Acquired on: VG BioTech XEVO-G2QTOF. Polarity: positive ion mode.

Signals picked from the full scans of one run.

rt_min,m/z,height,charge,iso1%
12.38,101.073,3.1e2,-,-
12.38,289.141,4.2e2,-,-
12.38,368.304,3.7e2,-,-
12.38,112.087,3.3e2,-,-
12.38,139.915,3.4e2,-,-
12.39,229.142,6.3e2,-,-
12.39,391.285,2.6e2,-,-
12.39,354.285,3.1e2,-,-
12.39,245.119,3.9e2,-,-
12.40,429.239,5.7e2,-,-
12.40,171.149,4.6e2,-,-
12.40,182.190,4.9e2,-,-
12.40,231.100,3.3e2,-,-
12.40,632.107,2.8e2,-,-
12.40,234.020,3.9e2,-,-
12.40,631.105,3.6e2,-,-
12.40,130.159,3.3e2,-,-
12.40,375.219,3.4e2,-,-
12.40,631.129,3.3e2,-,-
12.40,215.130,5.2e2,-,-
12.41,245.112,4.4e2,-,-
12.41,170.100,3.1e2,-,-
12.42,231.097,3.0e2,-,-
12.42,158.095,3.9e2,-,-
12.42,257.139,3.0e2,-,-
12.42,189.052,2.6e2,-,-
12.43,171.149,4.6e2,-,-
12.43,251.188,2.6e2,-,-
12.43,104.105,2.9e2,-,-
12.43,196.064,2.8e2,-,-
12.44,249.207,4.4e2,-,-
12.44,273.161,3.7e2,-,-
12.45,233.083,4.1e2,-,-
12.45,174.128,5.9e2,-,-
12.45,173.079,2.9e2,-,-
12.45,187.128,2.6e2,-,-
12.45,233.077,3.1e2,-,-
12.45,139.916,3.0e2,-,-
12.46,635.406,2.7e2,-,-
12.46,289.138,3.6e2,-,-
12.46,173.083,3.3e2,-,-
12.47,368.306,3.2e2,-,-
12.47,187.126,2.8e2,-,-
12.48,422.303,3.2e2,-,-
12.48,422.309,2.7e2,-,-
12.48,232.014,3.2e2,-,-
12.48,234.016,3.4e2,-,-
12.48,139.913,2.9e2,-,-
12.48,231.101,4.4e2,-,-
12.49,273.108,2.6e2,-,-
12.49,391.282,3.6e2,1,37
12.50,375.210,3.8e2,-,-
12.50,287.157,5.5e2,-,-
12.50,570.461,3.0e2,-,-
12.50,173.082,2.9e2,-,-
12.52,245.118,6.0e2,-,-
12.52,217.103,4.2e2,-,-
12.52,368.300,3.2e2,-,-
12.52,104.107,3.4e2,-,-
12.52,112.084,4.3e2,-,-
12.52,391.283,2.7e2,-,-
12.53,217.107,4.4e2,-,-
12.53,359.243,2.6e2,-,-
12.53,170.097,4.8e2,-,-
12.53,234.013,3.0e2,-,-
12.53,231.098,4.2e2,-,-
12.53,233.078,4.0e2,-,-
12.54,375.213,5.3e2,-,-
12.55,231.100,3.6e2,-,-
12.55,249.206,4.1e2,-,-
12.55,234.020,4.0e2,-,-
12.55,173.078,3.1e2,-,-
12.55,368.304,2.9e2,-,-
12.55,429.240,6.3e2,-,-
12.55,422.304,2.9e2,-,-
12.56,171.150,5.0e2,-,-
12.56,249.210,4.0e2,-,-
12.56,104.108,3.4e2,-,-
12.56,139.917,2.7e2,-,-
12.57,233.083,2.8e2,-,-
12.57,289.145,2.8e2,-,-
12.58,158.096,3.8e2,-,-
12.58,236.029,4.7e2,-,-
12.58,231.098,2.9e2,-,-
12.58,465.329,2.6e2,-,-
12.58,130.159,5.7e2,-,-
12.58,206.019,5.3e2,-,-
12.58,359.239,3.4e2,-,-
12.58,139.915,3.2e2,-,-
12.58,290.076,3.1e2,-,-
12.58,354.285,2.7e2,-,-
12.59,234.024,4.1e2,-,-
12.59,236.028,5.6e2,-,-
12.59,485.297,4.1e2,-,-
12.59,238.026,3.3e2,-,-
12.59,233.081,4.1e2,-,-
12.59,206.015,3.8e2,-,-
12.59,391.287,3.4e2,-,-
12.59,229.145,3.8e2,-,-
12.59,289.140,3.6e2,-,-
12.59,429.244,5.4e2,-,-
12.59,192.986,3.5e2,-,-
12.59,104.105,3.1e2,-,-
12.60,105.953,5.6e2,-,-
12.60,158.098,3.2e2,-,-
12.60,485.305,2.9e2,-,-
12.60,289.146,2.9e2,-,-
12.60,338.342,3.0e2,-,-
12.60,245.117,5.4e2,-,-
12.61,279.094,6.0e2,-,-
12.61,236.025,4.2e2,-,-
12.62,233.077,3.5e2,-,-
12.62,187.127,3.2e2,-,-
12.62,236.028,2.8e2,-,-
12.62,359.233,3.3e2,-,-
12.63,245.113,5.6e2,-,-
12.63,234.021,3.3e2,-,-
12.63,102.092,3.5e2,-,-
12.63,272.193,3.3e2,-,-
12.64,289.140,2.7e2,-,-
12.64,279.092,5.4e2,-,-
12.64,139.914,4.7e2,-,-
12.64,234.016,2.7e2,-,-
12.64,173.078,4.0e2,-,-
12.64,182.190,3.3e2,-,-
12.65,171.150,4.0e2,-,-
12.65,101.068,3.4e2,-,-
12.65,443.337,2.8e2,-,-
12.66,271.153,2.7e2,-,-
12.66,274.881,3.0e2,-,-
12.67,206.885,3.8e2,-,-
12.67,233.081,3.8e2,-,-
12.67,274.872,4.5e2,-,-
12.68,368.300,4.7e2,-,-
12.68,290.846,3.3e2,-,-
12.68,139.918,2.7e2,-,-
12.69,174.126,2.9e2,-,-
12.69,430.247,3.2e2,-,-
12.69,289.143,4.6e2,-,-
12.69,231.100,4.2e2,-,-
12.69,233.080,3.9e2,-,-
12.69,102.125,3.1e2,-,-
12.70,290.854,3.0e2,-,-
12.70,547.359,2.7e2,-,-
12.70,258.901,2.9e2,-,-
12.70,422.299,2.6e2,1,38
12.71,274.872,4.4e2,-,-
12.71,112.090,3.9e2,-,-
12.71,232.013,2.8e2,-,-
12.71,174.129,4.0e2,-,-
12.71,124.923,2.7e2,-,-
12.72,217.110,3.3e2,-,-
12.72,413.266,2.6e2,-,-
12.72,217.106,2.9e2,-,-
12.72,429.235,5.1e2,-,-
12.72,101.074,3.7e2,-,-
12.72,229.142,3.7e2,-,-
12.72,409.274,3.3e2,-,-
12.73,233.080,4.6e2,-,-
12.73,190.913,4.5e2,-,-
12.73,280.254,3.1e2,-,-
12.73,231.104,2.6e2,-,-
12.73,274.876,6.1e2,-,-
12.73,231.099,6.0e2,-,-
12.73,287.159,5.5e2,-,-
12.73,207.160,3.1e2,-,-
12.74,408.369,2.6e2,-,-
12.74,279.100,5.1e2,-,-
12.74,251.188,3.6e2,-,-
12.74,238.204,2.8e2,-,-
12.75,280.246,3.5e2,-,-
12.75,701.418,2.9e2,-,-
12.75,279.089,4.4e2,-,-
12.75,422.302,2.8e2,-,-
12.75,101.071,5.1e2,-,-
12.75,764.534,2.8e2,-,-
12.75,429.244,6.1e2,-,-
12.75,217.107,2.7e2,-,-
12.75,289.141,3.4e2,-,-
12.76,290.848,6.1e2,-,-
12.76,750.521,4.8e2,-,-
12.76,170.096,3.3e2,-,-
12.76,249.206,5.1e2,-,-
12.76,258.899,4.0e2,-,-
12.76,280.259,2.6e2,-,-
12.76,174.128,3.9e2,-,-
12.76,223.879,2.8e2,-,-
12.76,375.210,3.5e2,-,-
12.76,171.149,3.2e2,-,-
12.76,215.124,3.1e2,-,-
12.77,280.253,4.7e2,-,-
12.77,202.122,2.6e2,-,-
12.77,238.206,3.4e2,-,-
12.77,245.119,4.3e2,-,-
12.77,174.133,3.0e2,-,-
12.77,238.201,2.7e2,-,-
12.77,251.192,2.6e2,-,-
12.77,286.908,4.6e2,-,-
12.77,249.210,4.0e2,-,-
12.77,280.248,3.4e2,-,-
12.78,103.955,5.8e2,-,-
12.78,125.971,5.5e2,-,-
12.78,147.954,4.2e2,-,-
12.78,201.973,3.5e2,-,-
12.78,195.127,5.0e2,-,-
12.78,172.986,4.2e2,-,-
12.78,232.015,3.9e2,-,-
12.78,234.018,3.7e2,-,-
12.78,101.966,3.5e2,-,-
12.78,145.983,2.8e2,-,-
12.78,182.026,3.6e2,-,-
12.78,453.785,3.3e2,-,-
12.78,158.098,3.3e2,-,-
12.78,494.804,4.0e2,-,-
12.79,186.019,3.4e2,-,-
12.79,151.036,5.2e2,-,-
12.79,263.893,4.4e2,-,-
12.79,179.999,4.1e2,-,-
12.79,297.882,3.9e2,-,-
12.79,100.014,3.4e2,-,-
12.79,345.916,3.1e2,-,-
12.79,158.002,2.9e2,-,-
12.79,244.022,4.6e2,-,-
12.79,295.886,4.3e2,-,-
12.79,102.034,3.6e2,-,-
12.79,315.929,3.3e2,-,-
12.79,158.095,2.9e2,-,-
12.79,159.006,2.8e2,-,-
12.79,132.531,6.2e2,-,-
12.79,202.998,6.2e2,-,-
12.79,113.518,5.5e2,-,-
12.79,125.988,4.2e2,-,-
12.79,147.077,3.8e2,-,-
12.79,273.897,3.6e2,-,-
12.79,334.915,3.5e2,-,-
12.79,158.986,3.5e2,-,-
12.79,341.901,3.1e2,-,-
12.79,117.960,2.9e2,-,-
12.79,103.957,2.8e2,-,-
12.79,167.013,5.0e2,-,-
12.79,138.973,3.4e2,-,-
12.79,190.973,2.6e2,-,-
12.80,260.887,4.5e2,-,-
12.80,153.995,4.5e2,-,-
12.80,354.931,4.4e2,-,-
12.80,341.907,3.1e2,-,-
12.80,180.005,2.9e2,-,-
12.80,343.925,4.1e2,-,-
12.80,247.941,3.2e2,-,-
12.80,272.898,3.1e2,-,-
12.80,417.829,2.7e2,-,-
12.80,148.975,4.9e2,-,-
12.80,145.981,4.3e2,-,-
12.80,273.895,4.1e2,-,-
12.80,149.969,3.8e2,-,-
12.80,153.993,3.5e2,-,-
12.80,462.820,3.5e2,-,-
12.80,221.995,3.4e2,-,-
12.80,108.963,3.3e2,-,-
12.80,196.993,3.2e2,-,-
12.80,179.991,3.0e2,-,-
12.80,453.792,2.7e2,-,-
12.80,146.975,4.3e2,-,-
12.80,278.901,3.8e2,-,-
12.80,225.992,3.6e2,-,-
12.80,201.007,3.0e2,-,-
12.80,308.884,2.9e2,-,-
12.80,262.886,2.8e2,-,-
12.81,137.964,6.3e2,-,-
12.81,301.891,4.8e2,-,-
12.81,171.991,4.5e2,-,-
12.81,132.533,3.6e2,-,-
12.81,341.923,3.0e2,-,-
12.81,197.992,2.9e2,-,-
12.81,125.962,2.9e2,-,-
12.81,165.983,2.7e2,-,-
12.81,170.470,6.2e2,-,-
12.81,158.004,5.1e2,-,-
12.81,299.914,3.8e2,-,-
12.81,139.963,5.3e2,-,-
12.81,282.913,2.8e2,-,-
12.81,187.980,2.8e2,-,-
12.81,184.962,5.7e2,-,-
12.81,145.930,5.5e2,-,-
12.81,172.982,4.6e2,-,-
12.81,156.990,4.5e2,-,-
12.81,289.889,3.9e2,-,-
12.81,176.973,3.3e2,-,-
12.81,130.007,3.3e2,-,-
12.81,260.884,2.6e2,-,-
12.82,111.985,4.6e2,-,-
12.82,241.883,4.0e2,-,-
12.82,199.978,3.8e2,-,-
12.82,109.523,3.7e2,-,-
12.82,165.987,3.5e2,-,-
12.82,225.988,3.3e2,-,-
12.82,113.517,2.9e2,-,-
12.82,200.994,5.7e2,-,-
12.82,273.893,2.7e2,-,-
12.82,117.935,2.6e2,-,-
12.82,200.975,2.6e2,-,-
12.83,138.991,5.8e2,-,-
12.83,155.991,4.6e2,-,-
12.83,167.998,3.4e2,-,-
12.83,153.011,2.7e2,-,-
12.83,175.119,2.6e2,-,-
12.83,136.461,3.0e2,-,-
12.83,170.981,3.0e2,-,-
12.83,227.983,2.9e2,-,-
12.83,138.995,5.0e2,-,-
12.84,241.887,3.2e2,-,-
12.84,148.472,4.7e2,-,-
12.84,127.457,3.3e2,-,-
12.84,328.901,2.9e2,-,-
12.84,143.960,6.1e2,-,-
12.84,172.957,3.4e2,-,-
12.85,158.005,4.7e2,-,-
12.85,204.965,2.7e2,-,-
12.85,183.966,3.5e2,-,-
12.85,341.922,2.6e2,-,-
12.85,167.997,3.8e2,-,-
12.85,114.967,3.1e2,-,-
12.85,146.970,3.0e2,-,-
12.85,199.974,4.6e2,-,-
12.85,146.979,4.1e2,-,-
12.85,224.991,3.7e2,-,-
12.85,125.472,3.4e2,-,-
12.85,201.005,3.4e2,-,-
12.85,187.956,3.3e2,-,-
12.86,298.900,2.8e2,-,-
12.86,155.994,4.5e2,-,-
12.86,176.972,4.1e2,-,-
12.86,271.898,2.9e2,-,-
12.86,117.937,2.8e2,-,-
12.87,112.956,4.7e2,-,-
12.87,301.893,3.8e2,-,-
12.87,204.969,2.9e2,-,-
12.87,153.985,4.0e2,-,-
12.87,109.525,3.4e2,-,-
12.87,113.018,4.0e2,-,-
12.87,153.959,2.7e2,-,-
12.88,304.895,5.0e2,-,-
12.88,241.887,3.5e2,-,-
12.88,294.862,4.1e2,-,-
12.88,187.961,3.7e2,-,-
12.88,131.930,6.1e2,-,-
12.88,127.458,4.2e2,-,-
12.88,152.995,3.7e2,-,-
12.88,190.970,2.8e2,-,-
12.88,299.891,5.5e2,-,-
12.88,190.967,2.7e2,-,-
12.89,197.981,5.0e2,-,-
12.89,153.982,4.4e2,-,-
12.89,276.893,4.0e2,-,-
12.89,142.965,3.6e2,-,-
12.89,146.981,3.3e2,-,-
12.89,180.996,3.2e2,-,-
12.89,160.950,3.1e2,-,-
12.89,159.972,3.8e2,-,-
12.89,111.984,6.1e2,-,-
12.89,217.988,6.0e2,-,-
12.89,176.958,5.0e2,-,-
12.89,316.911,2.7e2,-,-
12.89,200.977,4.9e2,-,-
12.89,138.993,3.8e2,-,-
12.89,175.953,3.5e2,-,-
12.90,203.972,5.8e2,-,-
12.90,529.809,3.8e2,-,-
12.90,184.963,3.4e2,-,-
12.90,155.997,2.9e2,-,-
12.90,156.953,2.6e2,-,-
12.90,201.008,3.1e2,-,-
12.90,131.968,2.7e2,-,-
12.90,183.985,5.1e2,-,-
12.90,300.895,3.7e2,-,-
12.90,160.954,3.6e2,-,-
12.90,184.961,3.4e2,-,-
12.90,168.485,2.7e2,-,-
12.90,148.473,5.2e2,-,-
12.91,187.960,3.4e2,-,-
12.91,270.885,3.4e2,-,-
12.91,114.966,3.4e2,-,-
12.91,276.896,4.7e2,-,-
12.91,186.983,4.2e2,-,-
12.91,156.988,2.7e2,-,-
12.91,145.927,3.1e2,-,-
12.91,271.895,2.7e2,-,-
12.91,140.995,3.5e2,-,-
12.92,170.469,5.6e2,-,-
12.92,149.986,4.2e2,-,-
12.92,270.891,2.7e2,-,-
12.92,304.893,5.5e2,-,-
12.92,114.970,3.2e2,-,-
12.92,276.903,3.5e2,-,-
12.92,114.966,3.3e2,-,-
12.92,241.886,3.1e2,-,-
12.93,512.816,2.7e2,-,-
12.93,299.911,5.7e2,-,-
12.93,300.900,2.9e2,-,-
12.93,170.470,3.6e2,-,-
